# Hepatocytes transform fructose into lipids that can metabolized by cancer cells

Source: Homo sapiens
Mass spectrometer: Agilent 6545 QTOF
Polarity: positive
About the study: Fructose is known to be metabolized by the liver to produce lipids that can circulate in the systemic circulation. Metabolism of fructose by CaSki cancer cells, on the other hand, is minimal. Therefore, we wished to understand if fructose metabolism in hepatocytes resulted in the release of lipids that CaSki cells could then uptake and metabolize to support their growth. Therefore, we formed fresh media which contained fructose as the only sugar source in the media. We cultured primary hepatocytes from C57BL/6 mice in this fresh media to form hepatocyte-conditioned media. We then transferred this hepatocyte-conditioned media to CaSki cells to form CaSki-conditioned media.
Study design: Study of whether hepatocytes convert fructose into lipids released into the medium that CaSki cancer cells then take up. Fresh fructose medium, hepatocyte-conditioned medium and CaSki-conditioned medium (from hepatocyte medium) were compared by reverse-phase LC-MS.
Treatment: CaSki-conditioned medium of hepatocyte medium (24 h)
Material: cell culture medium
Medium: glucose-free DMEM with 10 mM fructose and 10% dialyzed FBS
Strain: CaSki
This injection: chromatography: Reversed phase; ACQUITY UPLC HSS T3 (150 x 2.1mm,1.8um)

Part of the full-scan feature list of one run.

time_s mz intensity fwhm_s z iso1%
1267 807.6 2.1e3 15 - -
1271 283.3 8.1e2 46 - -
1274 749.5 1.3e3 6 - -
1274 727.6 6.9e2 8 - -
1279 703.6 8.9e2 9 1 56
1280 820.6 6.1e2 8 1 65
1281 647.5 1.1e4 5 1 44
1286 647.6 8.1e2 5 1 53
1289 861.3 1.5e3 5 1 49
1289 859.3 2.0e3 5 1 76
1290 832.2 4.7e3 4 1 75
1295 283.3 8.4e2 41 - -
1323 906.3 1.7e3 5 1 84
1324 933.3 1.8e3 5 1 72
1324 711.6 8.2e2 7 1 61
1338 735.6 1.4e3 5 1 49
1338 757.6 9.6e2 5 1 65
1338 679.6 8.0e2 5 1 59
1347 704.5 6.0e2 33 - -
1348 283.3 9.1e2 24 - -
1349 750.7 1.2e3 3 - -
1350 1007.3 9.7e2 5 1 87
1350 1009.3 8.8e2 5 1 50
1350 764.7 8.1e2 6 1 60
1351 980.3 8.5e2 4 1 92
1351 685.6 8.2e2 6 1 57
1351 982.3 8.2e2 5 - -
1351 750.7 1.4e3 4 1 60
1360 383.3 1.3e3 5 1 27
1362 283.3 8.9e2 16 - -
1367 766.7 8.3e2 7 - -
1368 752.7 1.7e3 6 1 67
1368 687.6 1.1e3 7 1 52
1372 1082.3 9.2e2 5 1 102
1372 1054.3 7.1e2 4 - -
1372 1056.3 7.5e2 4 1 74
1373 1081.3 8.5e2 5 - -
1373 283.3 7.9e2 9 - -
1373 1055.3 6.7e2 5 - -
1380 283.3 1.0e3 14 - -
1390 1155.3 8.4e2 4 1 92
1390 1129.3 6.2e2 4 1 92
1391 752.7 6.0e2 5 - -
1399 896.8 5.9e2 6 1 52
1400 283.3 9.4e2 9 - -
1402 820.7 6.2e2 5 - -
1402 846.8 5.8e2 7 1 80
1404 1229.3 7.9e2 4 1 109
1404 1204.3 7.5e2 4 1 57
1406 872.8 9.3e2 5 1 53
1406 877.7 6.2e2 4 1 51
1408 922.8 6.3e2 4 1 70
1415 515.4 6.6e2 9 - -
1416 283.3 1.0e3 19 - -
1418 898.8 7.6e2 5 1 64
1420 849.8 8.1e2 2 - -
1421 822.8 1.3e3 6 1 63
1421 1143.0 1.3e3 4 1 75
1421 283.3 9.0e2 7 - -
1421 892.8 7.7e2 6 1 54
1421 1157.0 6.4e2 5 1 77
1422 918.8 1.4e3 5 1 64
1422 853.7 9.9e2 5 1 71
1423 848.8 2.4e3 6 1 55
1423 944.9 1.0e3 5 1 68
1424 874.8 2.3e3 5 1 69
1424 879.7 9.3e2 5 1 54
1424 901.8 6.2e2 8 - -
1426 900.8 6.2e2 7 - -
1427 515.4 7.0e2 8 - -
1429 283.3 1.1e3 7 - -
1437 283.3 9.0e2 3 - -
1439 876.8 1.8e3 2 - -
1439 824.8 6.7e2 5 1 62
1439 855.7 7.5e2 5 1 66
1440 920.9 1.6e3 5 1 50
1440 515.4 7.7e2 8 - -
1440 934.9 5.9e2 5 1 70
1440 850.8 2.3e3 5 1 71
1441 876.8 2.5e3 4 1 76
1441 946.9 1.7e3 5 1 54
1441 881.8 9.2e2 5 1 58
1442 902.8 8.4e2 6 - -
1442 903.8 8.3e2 6 1 42
1445 714.6 1.3e3 5 1 49
1445 283.3 1.2e3 8 - -
1445 719.6 6.5e2 3 - -
1447 283.3 1.1e3 7 - -
1447 515.4 8.1e2 7 - -
1451 515.4 8.5e2 4 1 39
1454 283.3 1.1e3 4 - -
1456 948.9 7.0e2 4 1 91
1456 904.8 6.2e2 6 - -
1456 690.6 5.9e3 4 1 49
1456 369.4 5.5e3 4 1 29
1456 878.8 8.5e2 4 1 77
1457 695.6 1.3e3 5 1 52
1458 515.4 8.8e2 14 - -
1461 283.3 1.1e3 7 - -
1466 283.3 1.1e3 3 - -
1468 283.3 1.2e3 6 - -
1469 671.6 7.7e2 4 1 50
1469 640.6 6.4e2 4 - -
1469 369.4 7.3e3 5 1 27
1470 666.6 3.8e3 5 1 51
1471 692.6 8.8e2 5 1 62
1474 515.4 1.2e3 6 - -
1475 283.3 1.1e3 4 - -
1479 515.4 1.1e3 4 - -
1482 515.4 8.8e2 2 - -
1486 283.3 1.4e3 13 - -
1486 515.4 1.2e3 4 - -
1487 371.3 6.8e2 2 - -
1488 1324.2 7.8e2 4 1 113
1488 668.6 8.0e3 4 1 50
1488 1020.0 6.2e2 4 1 101
1489 369.4 2.2e4 5 1 27
1490 1298.2 5.9e2 4 1 97
1490 642.6 8.2e2 5 1 45
1491 515.4 1.0e3 7 - -
1493 239.2 6.8e2 20 - -
1499 283.3 1.4e3 14 - -
1500 515.4 1.2e3 8 - -
1503 862.9 6.6e2 6 1 58
1506 515.4 1.4e3 4 - -
1508 369.4 6.4e2 7 - -
1509 283.3 1.1e3 5 - -
1515 502.4 6.1e2 36 - -
1516 515.4 1.7e3 11 - -
1516 890.9 2.7e3 5 1 65
1525 283.3 1.3e3 27 - -
1525 502.4 6.3e2 3 - -
1526 515.4 1.6e3 24 - -
1533 239.2 6.1e2 14 - -
1543 283.3 1.2e3 6 - -
1545 515.4 1.4e3 10 - -
1548 283.3 1.0e3 5 - -
1548 529.4 8.1e2 64 - -
1554 515.4 1.4e3 18 - -
1554 283.3 1.1e3 4 - -
1558 283.3 8.3e2 3 - -
1558 529.4 7.3e2 54 - -
1560 283.3 1.0e3 2 - -
1566 283.3 1.1e3 6 - -
1570 283.3 9.7e2 5 - -
1572 515.4 1.4e3 4 - -
1581 283.3 1.0e3 16 - -
1592 283.3 1.0e3 5 - -
1593 515.4 1.3e3 20 - -
1595 283.3 9.3e2 5 - -
1596 515.4 1.4e3 3 - -
1601 283.3 9.8e2 3 - -
1606 283.3 1.0e3 5 - -
1608 283.3 9.5e2 4 - -
1613 283.3 8.7e2 4 - -
1614 515.4 1.3e3 4 - -
1616 515.4 1.1e3 2 - -
1617 283.3 8.8e2 2 - -
